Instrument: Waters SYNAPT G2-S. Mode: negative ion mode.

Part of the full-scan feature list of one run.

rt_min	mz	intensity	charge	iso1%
0.79	115.004	1.2e4	-	-
0.79	302.136	1.1e4	-	-
0.79	411.983	9.1e3	1	11
0.79	133.014	9.1e3	-	-
0.79	427.955	7.8e3	-	-
0.79	135.031	6.2e3	-	-
0.79	173.009	3.7e3	-	-
0.79	273.001	3.0e3	-	-
0.79	418.000	2.9e3	-	-
0.80	187.042	5.2e3	-	-
0.80	339.032	3.9e3	-	-
0.80	102.056	3.8e3	-	-
0.80	142.999	3.4e3	-	-
0.82	146.046	2.1e4	1	7
0.82	293.042	5.8e3	-	-
0.82	277.059	5.5e3	-	-
0.82	132.030	4.3e3	-	-
0.84	201.038	2.7e4	1	8
0.84	242.076	1.4e4	1	12
0.84	230.065	9.5e3	-	-
0.84	216.049	6.2e3	-	-
0.84	118.051	6.0e3	-	-
0.84	236.020	5.7e3	-	-
0.84	180.067	5.5e3	1	13
0.84	145.062	4.5e3	-	-
0.84	104.035	4.2e3	-	-
0.84	266.075	3.6e3	-	-
0.84	257.076	3.1e3	-	-
0.85	89.024	2.4e4	-	-
0.85	154.062	1.2e4	1	7
0.85	130.062	9.0e3	-	-
0.85	200.054	5.9e3	-	-
0.85	88.041	5.8e3	-	-
0.85	257.112	3.6e3	-	-
0.85	283.113	3.4e3	-	-
0.87	198.050	6.2e3	-	-
0.87	228.085	5.4e3	-	-
0.89	157.012	1.1e4	1	5
0.89	116.072	6.2e3	1	9
0.89	184.059	4.0e3	-	-
0.89	145.098	3.8e3	-	-
0.91	112.986	1.3e4	1	3
0.91	248.961	6.8e3	1	5
0.91	264.934	5.1e3	-	-
0.91	180.973	4.5e3	-	-
0.91	332.922	3.4e3	-	-
0.91	292.987	3.0e3	-	-
0.99	260.057	5.9e3	1	11
1.07	167.021	6.1e4	-	-
1.07	124.015	5.1e3	-	-
1.07	173.009	5.1e3	-	-
1.07	346.056	4.5e3	-	-
1.09	128.035	1.8e4	-	-
1.09	135.031	1.7e4	1	6
1.09	302.050	9.3e3	-	-
1.09	240.049	7.1e3	-	-
1.09	286.055	2.9e3	-	-
1.11	151.026	2.2e5	1	5
1.11	325.041	2.2e4	1	12
1.11	108.020	1.2e4	1	3
1.11	263.040	4.4e3	1	9
1.13	354.083	4.1e3	-	-
1.13	398.045	3.8e3	1	18
1.20	243.062	4.9e3	1	12
1.24	180.067	3.1e4	1	8
1.24	248.054	8.7e3	1	10
1.24	202.048	6.2e3	1	9
1.24	383.122	5.4e3	1	23
1.24	405.104	4.6e3	1	18
1.24	270.036	3.2e3	-	-
1.24	163.040	3.0e3	1	9
1.27	333.143	6.2e3	1	15
1.29	242.101	3.6e3	1	13
1.39	572.214	3.9e3	-	-
1.40	283.164	7.3e4	1	11
1.40	130.088	3.9e4	1	7
1.40	436.240	7.9e3	1	18
1.40	504.227	7.8e3	1	20
1.40	589.316	5.5e3	1	26
1.40	430.223	4.4e3	1	22
1.40	657.303	4.1e3	1	30
1.40	351.151	3.4e3	1	16
1.44	198.075	1.6e4	-	-
1.44	345.134	4.4e3	-	-
1.45	419.138	4.0e3	-	-
1.50	334.050	2.9e3	-	-
1.57	267.073	2.6e4	1	11
1.57	420.149	5.6e3	1	19
1.57	260.045	4.7e3	1	12
1.59	335.060	3.5e3	1	21
2.10	248.960	4.8e3	-	-
2.10	316.948	3.4e3	-	-
2.32	283.068	9.7e3	1	14
2.57	436.021	3.6e3	-	-
2.62	164.072	6.2e4	1	10
2.62	351.133	3.9e4	1	19
2.62	232.059	2.9e4	1	10
2.62	147.045	1.0e4	1	8
2.62	294.030	5.6e3	-	-
2.62	487.107	4.7e3	1	21
2.62	368.034	4.3e3	-	-
2.62	555.094	4.1e3	1	22
2.62	419.120	3.2e3	1	27
2.62	606.180	3.1e3	1	30
2.62	413.103	2.9e3	-	-
2.62	538.192	2.9e3	1	30
3.00	595.142	3.6e3	-	-
3.05	218.104	9.6e3	1	9
3.07	286.091	5.0e3	1	10
3.08	382.100	1.2e4	1	15
3.08	472.069	2.9e3	1	22
3.33	323.088	1.4e4	1	15
3.65	203.083	2.8e4	1	11
3.65	271.070	1.8e4	1	12
3.65	225.064	8.5e3	1	14
3.65	293.052	4.3e3	1	12
3.67	290.187	5.8e3	1	22
3.67	429.154	3.4e3	-	-
3.85	281.111	7.6e3	1	15
3.85	259.129	4.3e3	1	11
3.85	349.098	4.1e3	-	-
3.91	220.065	3.1e3	1	8
4.10	315.096	3.1e3	1	18
4.18	188.093	5.2e3	1	10
4.24	134.047	4.3e3	-	-
4.38	384.935	2.9e3	1	9
4.86	316.948	4.8e3	-	-
4.90	112.986	7.9e3	-	-
5.10	174.956	9.2e3	-	-
5.11	180.973	2.9e3	-	-
5.18	242.943	3.4e3	-	-
5.38	130.966	2.9e3	1	3
5.41	270.096	4.4e3	1	10
5.43	202.109	1.8e4	1	10
5.56	333.008	3.1e3	1	17
5.58	248.960	6.4e3	-	-
5.71	236.093	1.2e4	1	9
5.71	304.080	3.3e3	1	15
5.86	179.029	3.2e3	-	-
5.94	530.279	1.2e4	1	29
5.98	387.202	1.3e4	1	18
5.98	163.034	1.0e4	-	-
5.98	455.189	4.3e3	1	23
5.99	500.268	1.1e4	1	25
6.03	514.286	1.6e4	1	27
6.07	337.039	4.6e4	1	14
6.07	321.044	2.0e4	1	13
6.09	838.388	3.7e4	1	34
6.09	417.119	3.9e3	1	28
6.09	906.374	3.7e3	1	44
6.09	860.370	3.2e3	1	42
6.12	351.054	4.2e3	1	19
6.16	836.372	3.0e3	1	47
6.19	530.279	4.2e4	1	28
6.19	598.265	6.6e3	1	27
6.23	359.125	5.3e3	1	18
6.23	297.134	4.3e3	-	-
6.29	208.073	1.3e4	-	-
6.31	209.079	7.2e3	-	-
6.31	544.294	5.0e3	1	34
6.31	187.097	4.7e3	1	10
6.36	360.148	3.4e3	-	-
6.38	582.271	2.5e5	1	24
6.38	660.341	1.0e4	1	36
6.38	644.241	5.7e3	-	-
6.38	1188.531	3.9e3	-	-
6.38	712.228	3.4e3	1	33
6.38	854.219	3.2e3	1	34
6.39	650.258	2.5e4	1	26
6.39	530.279	1.6e4	1	29
6.39	718.245	1.5e4	1	30
6.39	786.232	7.5e3	1	33
6.39	572.242	4.9e3	1	28
6.39	536.266	3.5e3	1	27
6.41	510.253	1.6e4	1	24
6.41	598.238	4.1e3	1	21
6.41	484.273	3.5e3	-	-
6.44	515.100	4.0e3	-	-
6.46	514.284	1.3e7	1	25
6.46	1051.555	4.0e5	1	54
6.46	1029.573	1.1e5	1	50
6.46	515.333	2.0e4	-	-
6.46	1119.542	1.4e4	1	51
6.46	515.195	1.2e4	-	-
6.46	1187.529	6.3e3	-	-
6.46	516.211	5.9e3	-	-
6.46	514.857	5.8e3	-	-
6.46	514.743	5.3e3	-	-
6.46	515.543	3.9e3	-	-
6.46	514.782	3.3e3	-	-
6.47	515.238	1.3e4	1	16
6.47	515.164	1.1e4	-	-
6.47	515.595	6.3e3	-	-
6.47	514.823	5.2e3	-	-
6.54	512.268	1.9e6	1	26
6.54	580.255	1.2e5	1	23
6.54	1047.524	2.6e4	1	51
6.54	648.242	1.7e4	1	31
6.54	716.229	1.1e4	1	29
6.54	784.217	6.1e3	1	34
